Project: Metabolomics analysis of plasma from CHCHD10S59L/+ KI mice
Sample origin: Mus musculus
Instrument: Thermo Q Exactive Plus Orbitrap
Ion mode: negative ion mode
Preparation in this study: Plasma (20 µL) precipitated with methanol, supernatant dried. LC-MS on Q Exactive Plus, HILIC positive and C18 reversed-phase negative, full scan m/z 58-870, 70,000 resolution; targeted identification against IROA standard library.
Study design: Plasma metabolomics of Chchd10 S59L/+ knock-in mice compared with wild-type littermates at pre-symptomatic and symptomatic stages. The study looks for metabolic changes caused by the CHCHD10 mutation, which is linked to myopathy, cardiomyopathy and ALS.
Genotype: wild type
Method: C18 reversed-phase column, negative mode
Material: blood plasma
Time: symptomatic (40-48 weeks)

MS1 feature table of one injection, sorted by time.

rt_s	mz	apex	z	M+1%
849	726.458	1.4e5	-	-
849	371.221	2.7e5	1	29
849	480.310	1.4e5	1	35
850	102.956	5.5e5	-	-
850	274.886	1.7e5	-	-
850	439.209	1.4e5	-	-
850	299.260	2.7e5	1	25
851	419.317	8.4e5	1	32
851	487.305	2.2e5	1	35
851	545.167	3.1e5	-	-
851	571.290	2.8e5	-	-
851	619.171	2.6e5	1	23
851	408.162	1.6e5	-	-
851	687.159	1.6e5	-	-
851	200.858	1.4e5	-	-
851	415.208	8.7e5	1	20
851	114.933	8.1e5	-	-
851	409.191	5.9e5	1	24
851	483.196	4.6e5	1	30
851	613.154	3.5e5	1	22
851	681.142	2.1e5	1	31
851	427.164	1.4e5	-	-
852	347.221	8.5e5	1	19
852	477.179	4.2e5	1	28
852	551.183	3.5e5	1	24
852	115.887	1.3e5	-	-
852	749.129	1.8e5	1	29
853	511.412	2.4e5	1	39
853	405.302	1.9e5	1	21
853	597.359	1.7e5	1	54
853	115.907	3.7e5	-	-
854	284.878	1.6e5	-	-
854	115.932	2.8e5	-	-
855	331.123	1.3e5	-	-
855	786.845	2.3e5	-	-
855	712.840	2.0e5	-	-
855	429.302	1.6e5	1	41
855	133.923	2.1e5	-	-
856	114.933	7.9e5	-	-
856	433.333	7.0e5	1	28
856	130.983	1.4e5	-	-
856	501.321	1.4e5	-	-
857	100.925	4.3e5	-	-
857	323.107	1.7e5	1	21
857	115.952	1.4e5	-	-
857	650.869	5.8e5	-	-
857	508.877	3.9e5	1	11
857	644.852	2.7e5	-	-
857	478.848	1.2e5	-	-
857	327.255	2.3e5	1	27
857	115.907	3.0e5	1	11
858	100.932	2.4e5	-	-
858	576.865	4.0e5	-	-
858	112.996	1.9e5	-	-
858	430.929	1.5e5	-	-
858	852.562	5.8e5	1	49
859	119.034	2.0e5	-	-
860	115.887	1.5e5	-	-
860	299.223	2.3e5	-	-
861	114.933	6.8e5	-	-
861	100.925	4.7e5	-	-
861	440.890	4.6e5	-	-
861	313.239	2.1e5	-	-
862	718.857	3.5e5	-	-
862	161.947	1.5e5	-	-
862	130.983	1.4e5	-	-
862	327.291	3.0e5	-	-
863	146.960	5.6e5	-	-
863	142.928	1.7e5	-	-
863	378.276	1.5e5	-	-
864	447.910	1.6e5	-	-
864	114.989	2.0e5	-	-
865	772.326	1.4e5	-	-
865	850.547	1.3e5	-	-
865	704.338	2.7e5	1	43
865	377.273	5.5e5	-	-
865	115.887	1.3e5	-	-
865	657.142	2.9e5	1	27
865	637.354	2.2e5	-	-
866	459.196	7.0e5	1	28
866	132.941	3.6e5	-	-
866	437.201	1.6e5	1	28
866	369.214	1.5e5	1	34
866	113.023	1.5e5	-	-
866	453.179	6.9e5	1	20
866	391.289	5.2e5	-	-
866	521.166	5.2e5	1	22
866	589.154	4.9e5	1	23
866	595.171	3.5e5	1	26
866	663.159	3.1e5	1	28
866	403.164	3.1e5	1	24
866	725.129	2.6e5	1	23
866	384.162	2.6e5	-	-
866	442.167	2.4e5	1	29
866	400.156	1.9e5	1	31
866	663.414	1.6e5	1	59
866	595.426	1.6e5	1	29
866	669.432	1.3e5	1	50
866	223.181	8.4e5	1	16
866	527.183	6.1e5	1	24
866	341.270	2.7e5	1	19
866	731.402	1.6e5	1	42
866	601.444	1.5e5	1	51
867	731.146	1.6e5	-	-
867	799.389	1.3e5	1	43
867	401.310	1.7e5	-	-
867	636.351	6.1e5	-	-
868	101.023	1.8e5	-	-
868	299.223	1.6e5	-	-
868	570.369	2.2e5	-	-
868	793.117	1.4e5	-	-
869	115.952	1.3e5	-	-
869	327.164	1.5e5	-	-
870	281.143	2.7e5	-	-
872	101.923	1.7e5	-	-
872	115.932	2.6e5	-	-
872	323.107	1.5e5	-	-
872	115.887	1.2e5	-	-
872	780.828	1.2e5	-	-
873	100.932	3.1e5	-	-
873	339.164	1.5e5	-	-
873	115.886	1.4e5	-	-
873	102.956	5.7e5	-	-
873	453.272	3.1e5	1	28
873	115.907	2.7e5	-	-
873	410.861	1.9e5	-	-
874	114.933	7.6e5	-	-
875	381.174	7.9e5	1	23
875	757.162	1.4e5	-	-
876	411.207	5.9e5	1	22
876	485.212	5.1e5	1	21
876	547.182	3.9e5	1	23
876	553.199	3.7e5	1	21
876	615.170	3.6e5	1	28
876	621.187	2.8e5	1	27
876	683.157	2.4e5	1	41
876	410.177	2.1e5	1	26
876	327.255	1.5e5	-	-
876	349.237	8.3e5	1	24
876	479.195	4.4e5	1	24
876	689.174	2.3e5	1	33
876	426.172	1.5e5	-	-
876	819.132	1.4e5	-	-
876	751.145	2.0e5	-	-
876	429.179	1.5e5	1	23
877	114.989	2.0e5	-	-
877	429.155	4.3e5	-	-
877	115.907	3.2e5	-	-
879	692.452	2.3e5	-	-
879	142.928	1.9e5	-	-
879	565.130	1.6e5	-	-
879	115.952	1.4e5	-	-
879	295.175	5.5e5	-	-
880	146.960	5.5e5	-	-
880	497.142	2.3e5	-	-
881	115.887	1.3e5	-	-
883	101.923	1.3e5	-	-
883	100.925	5.0e5	-	-
883	754.489	1.3e5	-	-
884	100.932	2.7e5	-	-
885	146.960	5.2e5	-	-
885	114.989	1.9e5	-	-
885	115.952	1.5e5	-	-
886	97.930	2.3e5	-	-
886	341.180	1.8e5	-	-
887	176.951	1.5e5	-	-
887	75.007	2.0e5	-	-
887	119.034	1.7e5	-	-
887	313.239	1.6e5	-	-
889	146.960	5.7e5	-	-
890	100.932	2.9e5	-	-
890	115.932	2.8e5	-	-
890	804.577	2.0e5	1	56
890	467.287	1.9e5	1	33
890	323.107	1.8e5	-	-
890	597.306	2.3e5	-	-
890	115.887	1.5e5	-	-
890	101.923	1.4e5	-	-
891	433.334	1.7e5	1	28
891	119.034	1.4e5	-	-
892	830.593	3.1e5	-	-
893	398.887	1.4e5	-	-
894	115.952	1.4e5	-	-
895	146.960	6.2e5	-	-
895	100.925	5.6e5	-	-
895	833.611	1.3e5	-	-
896	146.960	4.7e5	-	-
897	336.856	1.4e5	-	-
897	115.887	1.4e5	-	-
898	114.933	6.2e5	-	-
898	100.925	4.7e5	-	-
898	832.608	2.5e5	-	-
898	115.952	1.5e5	-	-
899	146.960	4.9e5	-	-
899	97.930	2.2e5	-	-
899	721.290	1.7e5	-	-
900	84.989	6.8e5	-	-
900	162.982	1.2e5	-	-
900	100.925	4.9e5	-	-
900	854.832	1.8e5	-	-
